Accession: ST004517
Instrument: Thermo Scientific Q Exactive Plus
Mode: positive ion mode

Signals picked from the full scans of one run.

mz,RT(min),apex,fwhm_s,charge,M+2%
564.2642,10.29,7.3e5,4,1,-
466.3156,10.29,4.5e5,4,-,-
492.3140,10.29,4.4e5,3,-,-
502.9810,10.30,4.3e6,4,3,-
497.3053,10.30,1.7e6,3,3,-
491.6301,10.30,9.8e5,4,3,-
485.9547,10.30,8.4e5,3,3,-
745.4546,10.30,7.3e5,4,2,-
620.3714,10.30,5.5e5,7,3,-
488.7692,10.32,2.4e6,5,2,-
480.2560,10.32,1.2e6,5,2,-
453.2565,10.33,1.7e6,5,2,-
645.0631,10.33,1.5e6,6,3,-
488.5568,10.33,1.4e6,6,-,-
488.8072,10.33,7.4e5,6,-,-
444.7431,10.33,6.2e5,6,2,-
452.3114,10.33,5.8e5,6,1,-
633.7121,10.33,5.6e5,5,3,-
639.3878,10.33,5.0e5,6,3,-
480.0438,10.33,4.5e5,4,-,-
484.0495,10.33,4.4e5,6,2,-
669.7541,10.34,2.4e6,3,3,-
502.5676,10.34,2.1e6,3,2,-
502.8183,10.34,2.1e6,3,-,-
498.3109,10.34,2.1e6,3,2,-
494.0544,10.34,1.9e6,3,2,-
494.3052,10.34,1.9e6,3,-,-
498.5618,10.34,1.7e6,3,-,-
489.7978,10.34,1.5e6,3,2,-
507.5764,10.34,1.3e6,3,-,-
490.0486,10.34,1.2e6,4,2,-
492.9657,10.34,1.1e6,5,3,-
658.4032,10.34,9.5e5,3,3,-
382.2795,10.34,9.3e5,10,1,-
664.0788,10.34,9.2e5,4,3,-
652.7278,10.34,7.9e5,4,3,-
499.0633,10.34,4.4e5,4,-,-
539.3214,10.36,9.9e5,4,2,-
482.2591,10.36,8.0e5,9,2,-
635.0465,10.36,5.0e5,7,3,-
511.9810,10.37,1.5e6,4,3,-
506.3054,10.37,1.4e6,3,3,-
286.1436,10.37,1.1e6,4,1,-
500.6300,10.37,7.9e5,4,3,-
767.4677,10.37,7.4e5,3,2,-
499.3124,10.38,1.6e6,6,2,-
518.5827,10.38,1.5e6,4,-,-
499.5633,10.38,1.4e6,6,2,-
659.7385,10.38,1.3e6,6,3,-
296.1256,10.38,9.5e5,6,1,-
486.7935,10.38,6.7e5,4,-,-
495.0561,10.38,6.5e5,5,2,-
486.5426,10.38,6.1e5,5,2,-
495.3070,10.38,6.1e5,6,-,-
518.8334,10.38,5.7e5,4,-,-
648.3878,10.38,5.2e5,4,3,-
490.7996,10.38,5.2e5,6,2,-
654.0631,10.38,4.8e5,6,3,-
649.7224,10.38,4.5e5,6,3,-
547.2791,10.40,2.9e6,3,1,-
505.0607,10.40,2.5e6,3,2,-
513.8248,10.40,2.4e6,3,-,-
510.7822,10.40,2.4e6,5,2,-
509.3172,10.40,2.3e6,3,2,-
501.0548,10.40,2.3e6,3,-,-
505.3115,10.40,2.2e6,4,1,-
500.8040,10.40,2.1e6,4,2,-
509.5681,10.40,2.0e6,4,2,-
513.5740,10.40,2.0e6,4,2,-
684.4295,10.40,1.6e6,4,3,-
502.2690,10.40,1.2e6,4,2,-
673.0784,10.40,8.7e5,3,3,-
678.7538,10.40,8.3e5,4,3,-
667.4027,10.40,8.0e5,3,3,-
514.3267,10.40,6.7e5,4,-,-
501.5566,10.40,6.1e5,4,-,-
505.8129,10.40,5.7e5,3,-,-
272.1280,10.40,5.2e5,5,-,-
118.0861,10.41,1.7e6,126,-,-
507.6410,10.41,1.1e6,6,3,-
353.2472,10.41,9.9e5,3,1,-
510.3191,10.42,1.7e6,6,2,-
674.4139,10.42,8.6e5,6,3,-
608.2905,10.42,6.4e5,4,1,-
497.5494,10.42,5.7e5,4,2,-
532.3318,10.44,4.1e6,4,3,-
524.5806,10.44,2.1e6,4,2,-
524.8314,10.44,2.0e6,4,-,-
511.8109,10.44,1.9e6,4,-,-
516.0675,10.44,1.9e6,4,2,-
516.3186,10.44,1.9e6,4,-,-
512.0617,10.44,1.8e6,4,2,-
510.5699,10.44,1.7e6,6,-,-
520.5750,10.44,1.6e6,4,2,-
526.6566,10.44,1.6e6,4,3,-
529.5893,10.44,1.4e6,4,-,-
520.9810,10.44,1.3e6,4,-,-
699.1049,10.44,1.1e6,4,3,-
515.3054,10.44,1.0e6,4,3,-
475.7713,10.44,8.6e5,6,-,-
506.0627,10.44,6.2e5,6,2,-
502.0570,10.44,6.1e5,5,-,-
516.8199,10.44,5.7e5,4,-,-
693.4294,10.44,5.7e5,3,3,-
525.3335,10.44,5.5e5,4,-,-
497.8010,10.44,5.5e5,6,-,-
687.7540,10.44,5.2e5,4,3,-
420.2588,10.44,5.0e5,4,1,-
682.0783,10.44,4.7e5,3,3,-
789.4809,10.44,4.5e5,4,2,-
520.3239,10.45,1.8e6,4,2,-
561.3347,10.45,1.0e6,3,2,-
504.2726,10.45,7.2e5,8,2,-
532.7950,10.48,1.7e6,5,2,-
521.3259,10.48,1.5e6,6,2,-
521.5763,10.48,1.5e6,6,-,-
524.2818,10.48,9.8e5,5,2,-
522.3153,10.48,9.1e5,6,3,-
517.0690,10.48,7.1e5,6,2,-
689.0893,10.48,6.9e5,6,3,-
508.8062,10.48,6.3e5,4,-,-
512.8128,10.48,5.8e5,5,2,-
504.5497,10.48,5.6e5,5,-,-
504.2998,10.48,5.4e5,6,2,-
508.5562,10.48,5.4e5,6,2,-
513.0632,10.48,4.7e5,5,-,-
539.8432,10.49,4.3e6,4,2,-
547.0068,10.49,3.7e6,4,3,-
535.8377,10.49,2.1e6,4,-,-
527.3246,10.49,2.0e6,4,-,-
527.0736,10.49,2.0e6,3,2,-
531.5810,10.49,1.9e6,4,-,-
535.5868,10.49,1.8e6,4,2,-
523.0678,10.49,1.8e6,4,-,-
522.8167,10.49,1.7e6,4,2,-
531.3306,10.49,1.5e6,4,2,-
540.5954,10.49,1.4e6,4,-,-
541.3313,10.49,1.3e6,4,3,-
535.6558,10.49,1.0e6,4,3,-
713.7799,10.49,9.6e5,4,3,-
529.9806,10.49,9.4e5,4,3,-
527.8258,10.49,6.0e5,4,-,-
609.3273,10.49,6.0e5,10,-,-
517.3201,10.49,5.5e5,6,-,-
532.0825,10.49,5.0e5,4,-,-
523.5698,10.49,5.0e5,4,-,-
346.2010,10.52,5.0e5,4,-,-
550.8499,10.53,4.0e6,4,2,-
546.8442,10.53,2.0e6,3,-,-
538.3310,10.53,1.9e6,3,-,-
542.5877,10.53,1.9e6,3,-,-
534.0744,10.53,1.8e6,3,2,-
542.3365,10.53,1.8e6,4,2,-
538.0802,10.53,1.7e6,4,2,-
533.8234,10.53,1.7e6,4,2,-
532.5827,10.53,1.6e6,6,-,-
546.5934,10.53,1.6e6,4,2,-
551.6022,10.53,1.3e6,4,-,-
532.8332,10.53,9.2e5,6,-,-
583.3476,10.53,7.1e5,5,2,-
528.0754,10.53,7.1e5,6,2,-
526.2851,10.53,7.0e5,9,2,-
728.4554,10.53,6.4e5,3,3,-
524.0696,10.53,6.4e5,4,1,26
519.8135,10.53,5.6e5,4,-,-
523.8191,10.53,5.6e5,6,2,-
528.3265,10.53,5.5e5,6,-,-
519.5627,10.53,5.4e5,6,2,-
543.0891,10.53,5.2e5,4,-,-
538.8326,10.53,5.2e5,4,-,-
515.5564,10.53,4.8e5,4,-,-
533.0843,10.53,4.7e5,5,-,-
703.7646,10.53,4.7e5,6,3,-
229.1434,10.54,1.2e6,5,1,-
536.9915,10.54,1.1e6,6,3,-
652.3165,10.54,5.4e5,4,1,-
524.8194,10.54,4.6e5,6,2,-
563.3215,10.56,4.2e6,5,2,-
561.6828,10.56,3.3e6,4,3,-
554.8087,10.56,1.7e6,5,2,-
556.0073,10.56,1.2e6,4,3,-
550.3317,10.56,1.1e6,4,3,-
546.2947,10.56,8.5e5,5,2,-
544.6560,10.56,8.4e5,4,3,-
561.8570,10.57,4.0e6,4,2,-
557.6004,10.57,1.7e6,4,2,-
553.3434,10.57,1.7e6,4,2,-
549.0869,10.57,1.7e6,4,2,-
543.5893,10.57,1.6e6,6,-,-
543.3386,10.57,1.5e6,6,2,-
530.5693,10.57,7.4e5,5,2,-
558.3529,10.57,6.1e5,4,-,-
743.1309,10.57,5.8e5,4,3,-
530.8198,10.57,5.7e5,5,2,-
534.8258,10.57,5.6e5,6,2,-
562.8600,10.57,5.5e5,4,-,-
554.0961,10.57,5.5e5,4,-,-
526.3124,10.57,5.1e5,6,2,-
526.5633,10.57,5.1e5,5,1,-
535.0765,10.57,5.0e5,5,-,-
545.5827,10.57,4.9e5,4,-,-
544.0912,10.57,4.9e5,5,-,-
549.8392,10.57,4.6e5,4,-,-
557.8514,10.58,1.9e6,4,-,-
549.3379,10.58,1.8e6,4,-,-
553.5943,10.58,1.8e6,4,-,-
545.0811,10.58,1.6e6,4,-,-
544.8300,10.58,1.4e6,4,2,-
562.6092,10.58,1.3e6,4,-,-
539.3332,10.58,6.4e5,6,-,-
452.3115,10.58,4.9e5,5,1,-
407.2789,10.60,4.0e6,4,1,-
551.6670,10.60,8.9e5,6,3,-
535.8261,10.60,5.0e5,6,-,-
424.3054,10.60,4.4e5,4,-,-
576.3582,10.61,3.6e6,5,3,-
554.5962,10.61,1.9e6,6,-,-
554.3454,10.61,1.6e6,6,2,-
570.6828,10.61,1.2e6,4,3,-
565.0074,10.61,1.1e6,4,-,-
510.7823,10.61,8.6e5,4,2,-
559.3320,10.61,8.2e5,5,3,-
605.3606,10.61,7.9e5,3,2,-
519.7970,10.61,7.7e5,5,-,-
548.2982,10.61,7.0e5,9,2,-
556.5897,10.61,4.8e5,4,-,-
565.6760,10.61,4.7e5,4,-,-
572.8633,10.62,4.1e6,4,2,-
568.8577,10.62,2.2e6,4,-,-
564.6010,10.62,2.0e6,4,-,-
560.3448,10.62,1.9e6,4,1,-
568.6069,10.62,1.8e6,4,2,-
564.3500,10.62,1.7e6,4,2,-
560.0937,10.62,1.6e6,4,2,-
556.0877,10.62,1.5e6,4,1,-
573.6156,10.62,1.4e6,4,-,-
555.8367,10.62,1.3e6,4,1,-
550.0888,10.62,7.6e5,6,2,-
569.3598,10.62,6.8e5,4,-,-
541.5758,10.62,6.5e5,5,2,-
560.8463,10.62,6.4e5,4,2,-
545.8324,10.62,6.2e5,6,2,-
541.8267,10.62,6.2e5,4,1,-
565.1025,10.62,5.8e5,4,-,-
537.5695,10.62,5.4e5,6,1,-
546.0827,10.62,5.0e5,6,-,-
464.2849,10.62,4.4e5,4,1,-
397.2117,10.64,2.6e6,4,1,-
576.8215,10.64,1.5e6,4,2,-
568.3077,10.64,8.7e5,4,2,-
272.1277,10.64,7.2e5,4,-,-
547.0836,10.64,4.8e5,6,-,-
565.6026,10.65,2.0e6,5,-,-
575.3573,10.65,1.3e6,4,2,-
566.3409,10.65,1.2e6,5,3,-
696.3425,10.65,5.5e5,4,1,-
548.3258,10.65,5.3e5,5,2,-
548.5761,10.65,5.2e5,6,-,-
546.8327,10.65,4.5e5,6,2,-
591.0333,10.66,3.4e6,4,3,-
579.8640,10.66,2.1e6,4,-,-
571.3510,10.66,1.8e6,5,1,-
575.6075,10.66,1.8e6,4,2,-
565.3523,10.66,1.8e6,5,2,-
579.6132,10.66,1.6e6,4,2,-
571.0999,10.66,1.6e6,4,2,-
584.6219,10.66,1.5e6,4,-,-
567.0940,10.66,1.5e6,4,2,-
566.8430,10.66,1.4e6,4,2,-
585.3581,10.66,1.3e6,4,3,-
579.6824,10.66,1.0e6,4,3,-
195.1378,10.66,7.8e5,11,-,-
574.0070,10.66,7.5e5,3,3,-
566.1042,10.66,6.8e5,4,-,-
552.8326,10.66,6.1e5,5,1,-
552.5824,10.66,6.0e5,5,2,-
213.1484,10.66,4.6e5,10,-,-
541.3082,10.68,1.4e6,6,2,-
570.3114,10.68,7.7e5,8,2,-
627.3737,10.68,6.4e5,4,2,-
558.0905,10.68,4.7e5,6,-,-
230.1750,10.68,4.6e5,10,-,-
163.0388,10.69,2.2e6,6,1,-
576.6089,10.69,1.6e6,6,-,-
576.8594,10.69,1.1e6,6,-,-
303.1700,10.69,1.0e6,5,-,-
389.2166,10.69,4.8e5,7,-,-
595.1269,10.70,3.7e6,4,-,-
607.3473,10.70,3.5e6,4,2,-
594.8762,10.70,3.4e6,4,2,-
590.8705,10.70,1.6e6,4,-,-
582.3572,10.70,1.5e6,4,-,-
586.6139,10.70,1.4e6,4,-,-
578.1006,10.70,1.4e6,4,-,-
582.1065,10.70,1.4e6,4,2,-
598.8342,10.70,1.3e6,4,2,-
590.6197,10.70,1.3e6,4,2,-
586.3626,10.70,1.3e6,4,2,-
595.6284,10.70,1.2e6,4,-,-
577.8496,10.70,8.8e5,4,2,-
581.0178,10.70,7.7e5,6,3,-
590.3202,10.70,7.6e5,4,2,-
568.0961,10.70,5.7e5,5,-,-
563.5888,10.70,5.5e5,4,2,-
577.1106,10.70,5.3e5,5,-,-
567.8456,10.70,5.2e5,6,2,-
582.8587,10.70,5.2e5,4,-,-
559.5828,10.70,5.1e5,4,-,-
563.8403,10.70,5.0e5,5,1,-
578.6025,10.70,4.6e5,4,-,-
587.1151,10.70,4.6e5,4,-,-
605.7086,10.72,2.6e6,4,3,-
600.0331,10.72,8.9e5,4,3,-
594.3607,10.72,8.0e5,7,3,-
588.6821,10.72,5.6e5,4,3,-
588.1172,10.73,4.9e5,5,-,-
606.1334,10.74,3.4e6,4,-,-
605.8826,10.74,3.3e6,3,2,-
587.6155,10.74,1.7e6,5,-,-
601.8770,10.74,1.3e6,4,-,-
606.6349,10.74,1.2e6,4,-,-
597.6203,10.74,1.2e6,4,-,-
601.6259,10.74,1.1e6,4,2,-
589.1070,10.74,1.1e6,4,2,-
593.3640,10.74,1.0e6,4,2,-
593.1129,10.74,9.7e5,4,2,-
597.3693,10.74,9.5e5,4,2,-
588.8558,10.74,7.8e5,4,2,-
272.1277,10.74,7.6e5,4,-,-
488.5137,10.74,7.1e5,3,-,-
406.1392,10.74,7.1e5,4,1,-
583.3594,10.74,5.7e5,5,-,-
574.8459,10.74,5.6e5,4,2,-
583.1084,10.74,5.2e5,6,2,-
488.7141,10.74,5.1e5,3,-,-
606.8854,10.74,5.1e5,4,-,-
579.1025,10.74,4.9e5,5,-,-
488.3130,10.74,4.8e5,3,-,-
471.4870,10.74,4.6e5,3,-,-
474.8929,10.74,4.5e5,3,-,-
570.5892,10.74,4.3e5,5,-,-
620.3843,10.76,2.6e6,4,3,-
595.6933,10.76,9.4e5,6,3,-
614.7088,10.76,8.2e5,4,3,-
609.3279,10.76,7.8e5,6,1,-
563.8230,10.76,7.7e5,5,-,-
609.0332,10.76,6.6e5,4,-,-
592.3241,10.76,6.4e5,9,2,-
649.3866,10.76,5.5e5,3,2,-
603.3579,10.76,4.6e5,10,3,-
740.3691,10.76,4.5e5,4,1,-
579.8530,10.76,4.4e5,5,2,-
629.3607,10.77,3.2e6,4,2,-
598.3713,10.77,1.2e6,6,2,-
497.3191,10.77,1.2e6,3,-,-
497.1183,10.77,1.1e6,3,-,-
620.8475,10.77,1.0e6,4,2,-
604.3706,10.77,9.5e5,4,2,-
497.5198,10.77,9.2e5,3,-,-
608.6271,10.77,8.9e5,4,-,-
612.3328,10.77,6.0e5,4,2,-
599.1239,10.77,4.6e5,5,-,-
580.1037,10.77,4.4e5,6,-,-
617.1403,10.78,3.0e6,4,2,-
616.8895,10.78,2.5e6,4,2,-
442.3158,10.78,2.2e6,4,1,-
371.2578,10.78,1.6e6,4,1,-
598.6220,10.78,1.4e6,5,-,-
612.8839,10.78,1.2e6,4,-,-
612.6330,10.78,9.6e5,4,2,-
600.1138,10.78,9.0e5,4,2,-
604.1196,10.78,8.9e5,4,2,-
608.3760,10.78,8.1e5,4,2,-
389.2682,10.78,7.7e5,4,-,-
599.8626,10.78,7.3e5,4,1,-
407.2788,10.78,5.8e5,4,-,-
483.6977,10.78,5.1e5,4,-,-
480.2925,10.78,5.1e5,3,-,-
594.1149,10.78,5.1e5,6,2,-
483.4970,10.78,4.6e5,3,-,-
590.1092,10.78,4.5e5,5,-,-
585.8543,10.78,4.5e5,3,-,-
585.6023,10.78,4.4e5,5,2,-
628.1467,10.81,2.3e6,4,-,-
635.0594,10.81,1.8e6,4,3,-
627.8957,10.81,1.7e6,4,2,-
615.3772,10.81,9.5e5,6,-,-
623.8902,10.81,9.4e5,4,-,-
619.6337,10.81,8.7e5,4,2,-
611.1203,10.81,8.7e5,3,-,-
629.3843,10.81,8.5e5,3,3,-
628.6482,10.81,7.8e5,4,-,-
623.6394,10.81,7.4e5,3,2,-
619.3836,10.81,7.2e5,3,2,-
615.1262,10.81,7.1e5,4,2,-
610.3674,10.81,6.6e5,6,3,-
610.8689,10.81,6.5e5,4,2,-
489.0977,10.81,6.4e5,4,-,-
495.9085,10.81,5.9e5,4,-,-
623.7086,10.81,5.9e5,3,3,-
